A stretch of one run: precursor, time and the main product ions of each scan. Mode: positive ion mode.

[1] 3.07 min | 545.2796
# MZ	RelativeIntensity
149.0226	999
167.0330	158
191.0706	105
207.0598	36
209.0795	107
209.1556	42
228.9998	67
250.1759	78
266.1691	55
279.1605	93
284.2957	249
284.3248	64
362.3066	40
379.1153	41
391.2814	411
391.3156	66
408.3113	47
408.3489	51
431.3400	44
431.3720	120
435.1682	223
545.2858	49

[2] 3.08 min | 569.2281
# MZ	RelativeIntensity
149.0238	22
223.0624	40
225.0444	20
285.0112	27
299.0610	40
355.0699	109
371.1001	146
391.2825	72
419.1795	45
420.1821	21
435.1705	85
534.4552	27
545.2770	32
553.2545	999
554.1731	23
554.2574	395
554.4628	27
569.2273	96

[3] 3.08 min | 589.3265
# MZ	RelativeIntensity
59.0625	739
223.0617	35
284.2924	24
355.0694	66
371.0977	78
391.2800	66
415.1267	24
419.1823	34
420.1836	27
431.3825	25
435.1654	47
498.4384	29
534.4608	44
545.2637	25
552.4539	36
553.2532	999
554.1846	38
554.2565	408
569.2278	224
569.3828	25
569.4913	43
589.3255	666

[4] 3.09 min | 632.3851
# MZ	RelativeIntensity
102.1267	23
223.0647	43
355.0645	60
371.0986	90
391.2836	60
419.1777	40
435.1673	54
498.4456	32
534.4553	45
534.4724	24
545.2732	44
545.4177	23
553.2527	829
553.2933	22
554.1675	58
554.2583	341
554.4623	24
569.2274	222
569.4810	26
589.3242	999
589.4342	77
589.4637	27

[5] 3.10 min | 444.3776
# MZ	RelativeIntensity
59.0613	62
149.0225	291
167.0342	74
279.1572	47
301.1419	58
327.2882	99
342.2409	47
345.3026	42
367.2827	579
391.2845	221
413.2659	999
436.3417	226
436.3900	23

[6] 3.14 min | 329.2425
# MZ	RelativeIntensity
137.0236	44
152.0607	37
233.0437	45
327.0725	99
327.2897	469
329.2415	999

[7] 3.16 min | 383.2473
# MZ	RelativeIntensity
323.2276	21
327.2888	115
329.2431	109
341.2351	182
351.3065	999
359.2480	101

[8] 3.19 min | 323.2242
# MZ	RelativeIntensity
149.0212	794
173.0459	100
177.0065	51
177.0390	254
195.0193	485
195.0606	107
219.0539	403
237.0687	59
237.1028	78
279.0934	999
302.3000	310
323.2239	412

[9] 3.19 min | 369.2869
# MZ	RelativeIntensity
149.0228	150
180.9940	29
195.0143	100
195.0508	60
219.0546	207
237.0267	44
237.0656	77
237.0980	44
279.0895	200
302.3073	146
323.2057	39
341.2346	579
359.2458	220
369.2894	999

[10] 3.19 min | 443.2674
# MZ	RelativeIntensity
149.0230	69
191.0715	49
195.0174	35
195.0597	55
209.0815	45
219.0542	123
237.0596	39
237.1003	36
279.0942	215
302.1333	41
302.3051	131
323.2268	72
327.2273	35
341.2367	581
345.2460	94
359.2489	338
369.2881	999
383.2546	155
383.2829	191
401.2785	47
401.2997	39
443.2644	77

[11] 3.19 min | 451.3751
# MZ	RelativeIntensity
59.0619	52
195.0177	40
219.0560	54
237.0645	51
279.0968	145
302.3006	82
323.1475	42
323.1816	35
323.2383	38
327.2284	34
341.2348	767
345.2370	83
359.2505	398
369.2879	999
383.2416	82
383.2821	143
401.2534	81
401.2942	122
443.2696	72
443.3287	98
443.3411	182
451.3708	794

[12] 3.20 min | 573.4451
# MZ	RelativeIntensity
219.0531	44
237.0680	33
279.0958	160
295.2244	43
302.3028	56
327.2216	98
341.2352	425
345.2363	47
359.2455	287
369.2862	815
377.2601	52
383.2464	80
383.2841	206
401.2601	29
401.2921	155
424.3181	67
443.2633	195
443.2883	42
443.3295	196
443.3499	30
451.3750	999
573.4478	686

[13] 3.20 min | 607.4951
# MZ	RelativeIntensity
219.1736	210
220.1753	195
221.1797	102
279.0963	26
341.2310	73
359.2495	54
369.2865	139
383.2825	43
401.2913	45
405.3631	24
443.3383	78
451.3707	169
546.4905	20
559.4619	35
573.4490	225
577.4778	71
582.3657	29
599.4042	130
599.4615	999
607.4860	44

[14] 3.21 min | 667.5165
# MZ	RelativeIntensity
219.1735	100
220.1763	116
245.2262	99
263.2374	190
281.2467	308
299.2578	496
317.2683	380
341.2352	237
359.2476	114
369.2924	119
443.3420	82
451.3735	224
561.4958	103
573.4465	234
577.4705	88
579.4983	204
597.5114	120
599.4033	119
599.4638	999
607.4952	287
614.5308	107
667.5188	435

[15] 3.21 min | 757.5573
# MZ	RelativeIntensity
281.2465	33
299.2570	114
317.2667	107
327.2197	86
341.2327	152
345.2288	99
359.2457	82
367.2809	50
369.2805	31
383.2491	59
413.2642	789
443.2658	191
443.3355	32
573.4467	69
579.4915	53
597.5092	48
599.4642	253
607.4972	181
614.5256	32
667.5146	999
727.5602	103
757.5515	111

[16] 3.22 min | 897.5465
# MZ	RelativeIntensity
299.2611	60
317.2684	39
327.2208	55
341.2356	73
359.2457	67
383.2521	54
383.2808	50
413.2645	999
443.2659	90
553.2543	326
573.4465	42
579.4953	43
597.5075	61
599.4055	52
599.4641	176
607.4989	147
614.5363	37
667.5206	699
727.5317	71
727.5753	46
757.5577	130
897.5530	47

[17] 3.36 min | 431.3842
# MZ	RelativeIntensity
149.1280	350
163.1497	183
181.1592	432
198.1889	183
201.1626	172
212.2013	486
214.1776	178
221.2255	155
226.2148	320
228.1982	452
238.2195	187
240.2332	161
261.2208	140
263.2335	183
273.2641	201
278.2531	203
279.1027	232
299.2564	240
317.2830	919
334.2148	254
334.3109	999
431.3837	630

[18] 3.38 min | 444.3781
# MZ	RelativeIntensity
59.0625	161
149.0227	624
167.0326	132
191.0700	50
209.0809	78
279.1568	131
342.2362	31
360.2502	27
391.2831	835
431.3470	37
434.9705	31
436.3400	999
444.3787	93

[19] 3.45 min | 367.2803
# MZ	RelativeIntensity
144.1410	20
149.0216	155
149.0335	21
209.0787	62
284.2388	103
284.2928	999
367.2848	266

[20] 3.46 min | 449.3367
# MZ	RelativeIntensity
59.0625	511
149.0221	70
150.0270	49
151.0275	41
189.0154	37
210.0836	29
279.1596	29
301.1410	109
391.2787	39
411.9381	21
413.2654	999
413.3045	23
449.3425	88

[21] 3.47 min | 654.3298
# MZ	RelativeIntensity
301.1428	30
353.1874	32
413.2663	686
449.3396	66
492.4064	36
581.2569	21
637.3204	999
654.3339	157

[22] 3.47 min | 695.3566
# MZ	RelativeIntensity
59.0633	45
301.1405	21
353.1884	70
391.2840	35
393.0880	26
413.2646	489
449.3406	48
581.2769	190
637.3036	999
637.3363	791
654.3329	244
654.3701	90
665.3323	27
682.3604	233
682.3956	101
695.3552	248

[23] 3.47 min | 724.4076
# MZ	RelativeIntensity
88.1134	28
353.1870	44
393.0879	26
413.2647	319
449.3395	28
525.2102	38
581.2813	105
637.3130	999
654.3314	111
654.3613	69
682.3615	201
695.3539	132
695.3915	47

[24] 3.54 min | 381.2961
# MZ	RelativeIntensity
149.0238	199
165.0618	27
165.0827	40
173.0455	27
177.0106	41
183.0378	42
195.0174	102
195.0529	109
219.0556	284
219.0827	77
237.0626	112
237.1077	80
279.0924	439
334.3015	57
341.0881	58
341.3052	154
341.3261	19
359.3179	39
381.2972	999

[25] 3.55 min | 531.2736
# MZ	RelativeIntensity
119.0855	516
133.0648	105
149.0227	999
167.0332	182
191.0719	57
209.0819	66
219.0557	71
237.0699	39
261.1110	34
279.0930	81
279.1114	58
279.1576	167
317.2887	32
334.3098	35
341.3037	36
359.3152	30
381.2982	555
391.2840	553
397.1995	67
436.3410	669
436.3984	30
531.2723	257

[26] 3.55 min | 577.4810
# MZ	RelativeIntensity
119.0844	493
120.0893	132
133.0638	226
149.0221	333
167.0334	147
191.0689	97
209.0820	90
263.1230	111
279.0933	149
279.1139	114
279.1558	240
307.1165	102
381.2966	674
391.2835	648
397.1981	85
411.1786	84
436.3414	999
531.2708	667
531.4351	116
532.2755	402
559.4726	176
577.4797	172

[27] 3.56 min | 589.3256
# MZ	RelativeIntensity
59.0625	616
133.0652	125
149.0244	193
167.0327	122
263.1307	102
279.0919	162
279.1142	118
279.1559	132
307.1190	115
381.2967	599
391.2852	783
391.3575	153
397.2040	130
398.2109	128
436.3424	792
531.2723	844
532.2779	999
559.4688	304
577.3392	625
577.4341	127
577.4729	610
589.3259	840

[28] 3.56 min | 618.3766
# MZ	RelativeIntensity
88.1128	180
228.2654	74
237.0640	89
279.1002	91
279.1560	133
307.1385	95
381.2959	610
391.2812	695
391.3438	143
398.2051	202
436.3419	471
531.2731	568
532.2754	999
559.4703	257
560.4635	77
571.4883	87
577.3326	518
577.4167	148
577.4786	366
589.3240	879
589.4316	70
618.3792	689

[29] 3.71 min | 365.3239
# MZ	RelativeIntensity
267.2679	48
298.3096	999
341.3049	338
342.0940	28
359.3184	28
365.3237	575

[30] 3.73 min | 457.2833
# MZ	RelativeIntensity
149.0227	498
167.0332	115
191.0714	27
209.0823	32
261.1521	21
279.1572	98
341.2375	67
341.3039	130
359.2423	80
359.3143	75
381.2961	999
391.2835	602
397.2610	24
436.3413	694
457.2806	157

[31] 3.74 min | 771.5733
# MZ	RelativeIntensity
149.0217	46
167.0332	30
191.0683	20
279.1579	32
341.2346	82
341.3035	42
359.2458	41
359.3135	23
381.2968	521
383.2832	23
391.2826	291
397.2578	25
397.2899	23
401.2957	24
413.2647	999
436.3392	322
457.2826	135
457.3521	58
771.5760	168

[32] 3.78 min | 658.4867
# MZ	RelativeIntensity
133.0641	26
177.0902	355
459.2585	55
598.4160	12
658.4873	999

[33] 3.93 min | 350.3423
# MZ	RelativeIntensity
133.0999	31
135.1207	40
147.1144	54
149.1328	88
154.1230	32
156.1367	43
161.1291	48
170.1539	25
191.1799	36
207.2046	42
212.2036	42
226.2135	65
240.2265	25
263.2362	101
293.1740	50
301.2870	132
310.2379	45
310.3106	664
319.2966	464
336.1277	29
336.3250	999
350.3409	610

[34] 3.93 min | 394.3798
# MZ	RelativeIntensity
59.0621	757
147.1174	24
149.0222	109
150.0259	121
151.0280	173
152.0313	56
154.1219	23
168.0341	29
169.0385	37
195.1220	71
221.2233	25
224.2033	57
249.2306	36
293.1882	29
294.2730	24
301.2867	93
301.3066	37
310.3098	644
319.2980	532
336.3239	833
350.2773	37
350.3404	999

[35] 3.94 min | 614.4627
# MZ	RelativeIntensity
133.0641	176
133.0856	49
149.0222	79
150.0262	130
151.0285	133
152.0294	69
177.0909	999
195.1214	108
252.2333	52
281.2459	50
293.1900	110
301.2906	130
310.3069	489
319.2986	359
336.3236	671
350.3401	853
377.3339	49
394.2904	165
394.3304	60
394.3790	160
415.2344	97
614.4641	942

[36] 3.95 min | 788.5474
# MZ	RelativeIntensity
133.0615	9
177.0899	158
184.0720	263
263.2339	9
299.2527	9
310.3095	65
317.2734	8
319.2995	48
336.3256	81
350.3412	123
377.3276	12
394.2949	20
394.3341	18
394.3742	14
398.2922	18
415.2340	28
597.4886	12
614.2359	9
614.4584	302
614.5421	9
770.5052	9
788.5375	999

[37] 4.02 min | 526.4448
# MZ	RelativeIntensity
88.1124	478
133.0646	43
133.0862	128
150.0249	61
184.0745	57
209.0739	76
239.1508	131
240.1583	49
277.0750	35
293.0208	36
327.1976	38
333.3175	67
361.3052	50
394.2875	42
395.3448	52
439.2328	55
439.3085	44
439.3347	404
439.3529	88
439.3810	199
509.3995	95
526.4435	999

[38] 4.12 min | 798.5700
# MZ	RelativeIntensity
149.0225	167
167.0332	64
184.0727	184
279.1584	83
391.2831	999
780.5496	772
798.5618	600

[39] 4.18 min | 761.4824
# MZ	RelativeIntensity
179.1064	59
184.0722	50
219.1740	999
256.2629	49
326.3421	462
743.5439	24
744.4560	55
761.4830	679

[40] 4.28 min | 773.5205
# MZ	RelativeIntensity
163.1110	22
184.0721	61
219.1738	659
672.4056	21
728.4584	130
745.4854	924
755.5381	127
773.5188	999

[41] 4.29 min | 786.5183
# MZ	RelativeIntensity
59.0624	56
184.0723	105
219.1734	80
728.4582	44
745.4857	335
755.5339	115
773.5167	999
786.5116	408

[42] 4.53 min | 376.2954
# MZ	RelativeIntensity
321.3144	67
327.0783	101
344.3491	999
362.3285	233

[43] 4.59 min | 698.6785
# MZ	RelativeIntensity
184.0725	137
360.3233	999
361.3265	970
621.3083	61
673.5258	748

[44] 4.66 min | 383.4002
# MZ	RelativeIntensity
303.3040	68
321.3121	137
338.3409	999
360.3225	734
383.3958	53

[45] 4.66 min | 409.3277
# MZ	RelativeIntensity
149.0228	179
150.0258	109
167.0346	33
212.2020	29
303.3033	91
321.3168	132
338.3404	999
360.3221	846
383.3278	165
383.3998	91
392.2850	105
409.3242	72

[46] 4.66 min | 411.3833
# MZ	RelativeIntensity
149.0226	242
150.0248	127
167.0333	41
280.1567	27
282.2759	27
303.2971	60
321.3138	193
338.3405	999
338.3704	35
360.3203	964
383.3315	165
383.3943	88
384.0004	21
392.2868	114
409.2434	22
409.3244	53
409.3490	22

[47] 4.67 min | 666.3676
# MZ	RelativeIntensity
509.1844	75
565.2468	56
621.3090	826
643.2908	471
666.3657	999

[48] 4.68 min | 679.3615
# MZ	RelativeIntensity
59.0628	102
303.3044	6
321.3141	11
338.3410	90
509.1831	11
565.2469	8
621.3073	107
643.2914	14
666.3663	76
675.5305	6
675.6722	36
677.1871	7
679.3619	999

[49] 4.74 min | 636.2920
# MZ	RelativeIntensity
175.0154	21
215.1413	36
223.0504	332
241.0619	60
271.2020	48
279.1128	147
297.1255	47
335.1754	65
397.0656	65
453.1218	280
507.5696	32
509.1827	999
513.1778	33
565.2466	924
569.2366	104
625.3082	33

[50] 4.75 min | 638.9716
# MZ	RelativeIntensity
215.1430	28
223.0517	95
224.0548	23
271.2055	66
272.2090	39
279.1143	105
280.1178	41
335.1775	108
336.1810	71
397.0598	36
433.1529	23
453.1218	168
454.1262	85
509.1832	530
510.1871	308
565.2471	253
566.2498	380
620.3254	24
621.3075	557
622.3110	999
623.9407	43

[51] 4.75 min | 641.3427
# MZ	RelativeIntensity
223.0520	42
224.0547	23
279.1144	34
280.1175	26
336.1808	23
453.1216	49
454.1249	66
455.1263	21
509.1836	91
510.1879	167
511.1900	74
512.1926	104
566.2504	58
567.2525	39
568.2553	103
621.3093	24
622.3127	148
623.3145	53
624.3192	999
641.3442	149

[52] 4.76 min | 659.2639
# MZ	RelativeIntensity
455.1284	47
456.1287	28
510.1883	37
511.1909	111
512.1927	169
567.2549	48
568.2565	137
622.3152	28
623.3156	62
624.3182	999
641.3435	135
659.2640	323

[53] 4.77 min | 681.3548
# MZ	RelativeIntensity
271.2052	25
279.1141	29
335.1771	47
453.1222	49
509.1852	239
565.2478	197
621.3092	999
624.3182	24
659.2642	23
673.5261	55

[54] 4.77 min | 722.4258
# MZ	RelativeIntensity
102.1286	235
223.0518	39
271.2062	33
279.1151	46
335.1771	50
453.1231	103
509.1851	386
565.2468	226
621.3104	999
681.3716	41
722.4296	907

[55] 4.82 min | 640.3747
# MZ	RelativeIntensity
454.1240	26
455.1266	32
510.1865	87
511.1895	170
566.2480	38
567.2519	155
622.3108	43
623.3128	999

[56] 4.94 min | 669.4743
# MZ	RelativeIntensity
279.1144	21
433.1514	35
453.1195	31
509.1838	129
565.2457	86
621.3082	999
624.3188	36
666.3662	868

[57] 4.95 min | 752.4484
# MZ	RelativeIntensity
132.1116	21
132.1380	535
433.1560	28
453.1241	22
509.1822	112
565.2429	70
621.3082	999
623.3164	24
624.3207	208
646.3345	40
666.3671	925
669.3762	327
752.4389	256

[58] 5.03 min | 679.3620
# MZ	RelativeIntensity
59.0631	390
149.0231	44
156.1350	16
167.0357	27
174.1488	50
191.0704	9
209.0807	25
279.1581	13
301.1515	12
325.3082	64
352.3584	23
354.3706	31
354.3990	12
391.2828	109
413.2644	208
419.3168	26
436.3413	69
436.3720	11
458.4187	421
478.3466	18
478.3883	82
679.3597	999

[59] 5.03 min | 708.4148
# MZ	RelativeIntensity
88.1134	291
174.1497	27
325.3094	46
391.2846	71
413.2663	212
419.3162	35
436.3438	62
458.4179	277
478.3885	94
679.3605	999
708.4119	896

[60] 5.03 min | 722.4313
# MZ	RelativeIntensity
102.1295	67
325.3089	36
354.3758	28
391.2856	65
413.2664	135
436.3427	48
458.4188	200
478.3894	66
679.3613	889
708.4124	999
722.4243	262

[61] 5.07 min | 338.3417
# MZ	RelativeIntensity
123.1222	29
127.0922	48
149.0224	720
167.0334	43
171.0312	28
173.0489	113
177.0074	56
177.0425	311
191.0692	112
194.0296	29
195.0167	336
195.0555	304
205.0844	77
209.0801	71
219.0551	663
219.0893	143
237.0634	253
237.1053	57
279.0928	999
279.1423	79
279.1744	70
338.3406	677

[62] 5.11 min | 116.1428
# MZ	RelativeIntensity
57.0773	75
58.0734	51
74.0962	244
74.1047	153
116.1449	999

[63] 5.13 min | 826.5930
# MZ	RelativeIntensity
184.0729	622
391.2836	34
436.3410	68
549.4858	74
641.5080	41
758.5641	168
764.5527	42
765.5065	29
782.5611	587
800.5743	395
806.5669	859
808.5824	855
824.5073	131
824.5738	999
826.5902	847

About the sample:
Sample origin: Homo sapiens
Study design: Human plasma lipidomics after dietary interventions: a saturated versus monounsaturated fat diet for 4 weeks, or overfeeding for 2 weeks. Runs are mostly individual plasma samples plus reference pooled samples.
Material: plasma
Project: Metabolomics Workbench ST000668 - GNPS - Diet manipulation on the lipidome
